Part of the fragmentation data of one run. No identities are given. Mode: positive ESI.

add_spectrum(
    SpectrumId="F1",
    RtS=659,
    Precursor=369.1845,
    peaks=[(123.0120, 72.2), (163.0497, 51.0), (179.0465, 69.8), (179.0828, 74.1), (181.0623, 79.2), (183.0400, 54.3), (197.0582, 100.0), (209.0598, 36.8), (223.0786, 42.9), (237.0924, 97.2), (251.1093, 34.9), (263.1133, 34.0), (278.1378, 40.1), (281.1229, 35.4), (295.1045, 31.6), (309.1602, 68.4), (367.1751, 64.2), (367.1997, 70.3)]
)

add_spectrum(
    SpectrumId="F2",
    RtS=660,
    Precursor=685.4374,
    peaks=[(683.6003, 0.6), (685.4371, 100.0)]
)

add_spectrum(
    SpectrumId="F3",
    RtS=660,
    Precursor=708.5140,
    peaks=[(439.1985, 15.4), (440.2020, 3.0), (495.2639, 95.9), (496.2679, 30.5), (497.2674, 4.9), (551.3281, 99.4), (552.3299, 36.6), (553.3332, 6.5), (607.3904, 100.0), (608.3931, 39.8), (609.4009, 11.3), (663.4550, 86.6), (664.4578, 43.9), (665.4612, 10.5), (708.5117, 3.6)]
)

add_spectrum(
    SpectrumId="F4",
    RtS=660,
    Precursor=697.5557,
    peaks=[(121.0731, 2.4), (123.0137, 3.0), (135.0883, 3.4), (159.0948, 2.5), (181.0705, 2.3), (226.9377, 2.7), (255.1967, 3.3), (289.1656, 100.0), (290.1700, 20.5), (311.2628, 5.9), (409.3735, 2.9), (641.5807, 2.6), (694.6106, 2.5), (695.3779, 2.9), (695.4832, 2.6), (695.5473, 2.6), (695.6373, 2.4), (697.5544, 84.5)]
)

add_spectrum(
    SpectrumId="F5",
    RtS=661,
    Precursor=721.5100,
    peaks=[(495.2630, 11.9), (496.2664, 4.0), (551.3265, 13.6), (552.3325, 4.7), (607.3895, 12.8), (608.3972, 4.2), (663.4544, 9.2), (664.4601, 3.0), (685.4382, 100.0), (686.4410, 4.9)]
)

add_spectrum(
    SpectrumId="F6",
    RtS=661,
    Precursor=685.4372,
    peaks=[(685.4374, 100.0)]
)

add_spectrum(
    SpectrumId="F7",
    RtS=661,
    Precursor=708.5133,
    peaks=[(383.1347, 2.3), (439.1985, 15.3), (440.2016, 4.5), (495.2632, 82.6), (496.2667, 28.6), (497.2698, 4.6), (551.3270, 95.1), (552.3304, 36.1), (553.3344, 7.4), (607.3912, 100.0), (608.3954, 40.9), (609.3975, 9.1), (663.4546, 77.1), (664.4581, 38.2), (665.4601, 7.3), (708.5156, 2.4)]
)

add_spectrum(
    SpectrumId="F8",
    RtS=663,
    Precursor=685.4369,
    peaks=[(685.4373, 100.0)]
)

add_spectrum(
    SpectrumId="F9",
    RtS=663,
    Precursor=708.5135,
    peaks=[(383.1323, 2.2), (439.1983, 17.6), (440.1998, 4.0), (495.2630, 91.7), (496.2662, 29.9), (497.2692, 4.2), (551.3266, 100.0), (552.3319, 41.1), (553.3354, 7.0), (607.3912, 98.8), (608.3935, 38.8), (609.3959, 8.8), (663.4537, 67.6), (664.4572, 30.2), (665.4631, 7.0), (708.5150, 2.9)]
)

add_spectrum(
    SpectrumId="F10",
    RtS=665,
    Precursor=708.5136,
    peaks=[(277.1248, 3.3), (331.1780, 5.0), (437.1865, 2.6), (439.1971, 14.7), (440.2001, 4.2), (495.2612, 79.2), (496.2692, 26.1), (497.2744, 2.8), (551.3266, 100.0), (552.3276, 34.5), (553.3320, 8.8), (607.3906, 98.5), (608.3960, 43.1), (609.3969, 5.8), (663.4576, 71.9), (664.4600, 27.5), (665.4590, 5.4), (706.5485, 2.9)]
)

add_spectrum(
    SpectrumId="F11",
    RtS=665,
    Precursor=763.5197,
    peaks=[(101.0398, 100.0), (123.0140, 5.0), (160.9936, 3.7), (196.0754, 10.8), (197.0596, 7.2), (293.1247, 6.4), (333.1945, 3.7), (357.2013, 4.1), (377.2217, 11.7), (378.2292, 3.8), (383.3583, 4.4), (559.5140, 6.7), (560.5086, 3.9), (759.5906, 5.1), (760.5131, 5.9), (760.6445, 58.8), (761.5218, 4.0), (761.6436, 40.9)]
)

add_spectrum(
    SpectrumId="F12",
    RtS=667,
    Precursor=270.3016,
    peaks=[(69.0326, 1.4), (85.0685, 1.1), (102.0952, 1.2), (148.0622, 1.0), (156.1527, 1.0), (184.1899, 0.9), (186.2012, 34.3), (187.2044, 3.6), (204.0396, 1.6), (226.2360, 2.1), (227.2378, 1.6), (254.2368, 1.3), (268.2537, 1.1), (270.3023, 100.0)]
)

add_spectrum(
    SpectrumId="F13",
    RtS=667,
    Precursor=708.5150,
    peaks=[(326.2194, 6.4), (383.1319, 4.7), (437.1816, 5.4), (439.2002, 16.7), (495.2617, 71.6), (496.2654, 26.7), (497.2737, 10.5), (551.3265, 88.1), (552.3320, 21.7), (553.3318, 11.3), (607.3909, 100.0), (608.3929, 38.4), (609.3976, 7.8), (663.4525, 70.6), (664.4548, 25.3), (665.4608, 10.9), (705.4725, 5.6), (706.5955, 5.9)]
)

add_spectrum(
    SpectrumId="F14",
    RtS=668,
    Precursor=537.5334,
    peaks=[(281.2812, 17.2), (282.2663, 100.0), (283.2693, 23.2), (284.2722, 2.7), (299.2931, 20.2), (300.2964, 3.7), (537.5328, 3.2)]
)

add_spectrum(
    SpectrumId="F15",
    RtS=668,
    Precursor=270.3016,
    peaks=[(85.0674, 1.6), (102.0952, 3.5), (146.9760, 1.0), (156.1532, 1.1), (158.1647, 0.8), (184.1850, 2.7), (186.2018, 30.3), (187.2055, 4.0), (204.0423, 1.6), (226.2347, 3.4), (230.1200, 0.9), (254.2287, 1.1), (268.2506, 2.1), (270.3021, 100.0)]
)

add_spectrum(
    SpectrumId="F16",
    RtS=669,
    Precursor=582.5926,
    peaks=[(123.0142, 2.3), (181.0626, 2.4), (281.2814, 29.0), (282.2661, 100.0), (283.2704, 20.0), (284.2727, 2.6), (299.2931, 47.6), (300.2971, 6.7), (537.5324, 19.5), (538.5375, 5.1), (580.6008, 4.4)]
)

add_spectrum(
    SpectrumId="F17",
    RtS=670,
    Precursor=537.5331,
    peaks=[(281.2824, 17.6), (282.2664, 100.0), (283.2699, 20.0), (299.2937, 22.1), (300.2981, 5.4), (537.5318, 2.9)]
)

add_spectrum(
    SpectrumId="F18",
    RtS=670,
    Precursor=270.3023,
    peaks=[(85.0680, 1.2), (100.0760, 1.0), (102.0972, 1.7), (128.1156, 0.7), (158.1660, 1.2), (170.1695, 0.8), (184.1836, 3.3), (186.2008, 28.6), (187.2055, 3.3), (204.0391, 0.7), (226.2353, 4.9), (254.2320, 1.3), (270.3019, 100.0)]
)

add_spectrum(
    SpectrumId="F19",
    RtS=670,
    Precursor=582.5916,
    peaks=[(121.0337, 3.5), (123.0148, 5.3), (211.0761, 3.0), (223.0744, 3.2), (279.1063, 4.7), (279.1441, 2.6), (281.2822, 22.1), (282.2656, 100.0), (283.2687, 15.0), (293.1580, 2.5), (299.2935, 47.0), (300.2986, 8.3), (407.1918, 3.1), (537.5288, 15.3), (538.5355, 4.6), (539.5347, 2.9), (579.5930, 4.9), (580.5924, 6.2)]
)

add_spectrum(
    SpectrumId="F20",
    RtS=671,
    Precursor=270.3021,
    peaks=[(85.0684, 0.7), (100.0794, 0.7), (102.0984, 1.1), (123.0106, 0.7), (144.0567, 1.0), (184.1854, 2.8), (186.2010, 27.4), (187.2050, 4.2), (211.1118, 0.8), (226.2371, 5.7), (227.2370, 1.1), (254.2363, 0.9), (268.2504, 1.3), (270.3026, 100.0)]
)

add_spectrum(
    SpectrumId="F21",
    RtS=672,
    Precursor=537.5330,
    peaks=[(181.0597, 2.2), (195.0814, 3.0), (209.0594, 2.3), (237.0963, 3.8), (256.2500, 2.4), (264.2549, 6.5), (281.2824, 21.1), (282.2672, 100.0), (283.2721, 23.3), (284.2758, 2.4), (299.2960, 17.1), (300.2961, 7.7), (351.1660, 2.2), (535.2889, 2.2), (537.5337, 2.7)]
)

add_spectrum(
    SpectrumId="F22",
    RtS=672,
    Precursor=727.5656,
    peaks=[(109.0732, 1.8), (135.0898, 1.6), (147.0925, 2.0), (315.1845, 2.5), (317.1631, 1.7), (319.1773, 56.7), (320.1811, 11.6), (347.2082, 1.6), (383.3590, 3.1), (608.3911, 1.7), (685.4357, 75.6), (686.4396, 35.8), (687.4456, 7.3), (725.5604, 2.7), (725.5882, 2.8), (725.6371, 3.0), (727.5656, 100.0)]
)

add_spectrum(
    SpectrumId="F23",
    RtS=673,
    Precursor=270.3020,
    peaks=[(85.0681, 1.2), (100.0803, 0.9), (102.0975, 1.4), (128.1148, 0.8), (184.1849, 1.8), (186.2005, 34.1), (187.2034, 4.1), (188.2107, 0.8), (226.2329, 3.4), (227.2422, 2.1), (254.2280, 0.8), (270.3024, 100.0)]
)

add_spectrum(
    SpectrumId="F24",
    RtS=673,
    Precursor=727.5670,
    peaks=[(317.1621, 2.0), (319.1782, 57.4), (320.1799, 11.8), (321.1801, 2.3), (333.1924, 1.6), (347.1709, 1.4), (347.2091, 1.6), (383.3596, 1.7), (685.4352, 56.6), (686.4409, 27.1), (687.4407, 6.5), (703.4357, 1.4), (724.5963, 1.5), (724.6395, 2.0), (725.5611, 2.7), (725.6373, 3.4), (727.5640, 100.0)]
)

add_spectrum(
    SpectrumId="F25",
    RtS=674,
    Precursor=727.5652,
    peaks=[(319.1771, 80.0), (320.1801, 14.1), (321.1881, 2.1), (347.2100, 1.6), (685.4367, 41.2), (686.4411, 15.9), (687.4466, 4.2), (724.5996, 2.2), (725.5761, 2.4), (725.6399, 2.3), (727.5658, 100.0)]
)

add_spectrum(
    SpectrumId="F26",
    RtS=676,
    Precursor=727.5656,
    peaks=[(319.1773, 77.0), (320.1815, 15.0), (685.4360, 29.0), (686.4424, 11.7), (687.4440, 3.6), (724.5806, 1.6), (727.5647, 100.0)]
)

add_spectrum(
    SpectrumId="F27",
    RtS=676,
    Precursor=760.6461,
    peaks=[(101.0405, 7.1), (135.0883, 1.4), (181.0625, 1.4), (196.0746, 23.2), (197.0792, 4.3), (215.1646, 1.5), (331.1771, 2.4), (349.1909, 4.7), (350.1929, 1.4), (359.2113, 2.0), (377.2213, 2.5), (409.3744, 2.0), (504.4020, 3.6), (739.5864, 1.5), (757.3962, 1.4), (757.5765, 15.1), (758.5867, 10.6), (760.6452, 100.0)]
)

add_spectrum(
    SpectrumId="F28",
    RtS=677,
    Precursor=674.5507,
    peaks=[(83.0532, 3.1), (95.0543, 3.9), (163.1250, 4.0), (255.1953, 6.2), (266.1595, 96.6), (267.1617, 9.7), (269.1214, 3.3), (287.1507, 3.4), (294.1902, 4.0), (341.1432, 3.3), (357.1902, 4.6), (381.3456, 3.8), (383.3570, 3.8), (671.4998, 8.6), (671.5799, 8.4), (672.4800, 3.2), (672.5892, 4.7), (674.5491, 100.0)]
)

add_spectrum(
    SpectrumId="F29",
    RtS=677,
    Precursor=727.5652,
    peaks=[(319.1774, 73.7), (320.1810, 12.9), (321.1843, 2.3), (685.4380, 17.9), (686.4398, 8.4), (687.4413, 2.4), (724.5891, 1.6), (727.5647, 100.0)]
)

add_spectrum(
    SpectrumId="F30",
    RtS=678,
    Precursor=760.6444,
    peaks=[(95.0546, 2.6), (97.0703, 1.9), (101.0397, 5.9), (196.0742, 22.0), (197.0771, 3.2), (203.1583, 1.9), (331.1774, 1.9), (349.1904, 3.1), (350.1905, 1.9), (375.2422, 1.7), (377.2230, 3.3), (378.2256, 1.7), (409.3783, 2.1), (504.3932, 2.3), (739.5795, 1.7), (757.5848, 19.5), (758.5852, 12.0), (760.6448, 100.0)]
)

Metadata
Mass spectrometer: maXis
Run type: blank
Method: C18 reverse phase, ESI positive, maXis
Data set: Sarcophyton coral samples from Palau
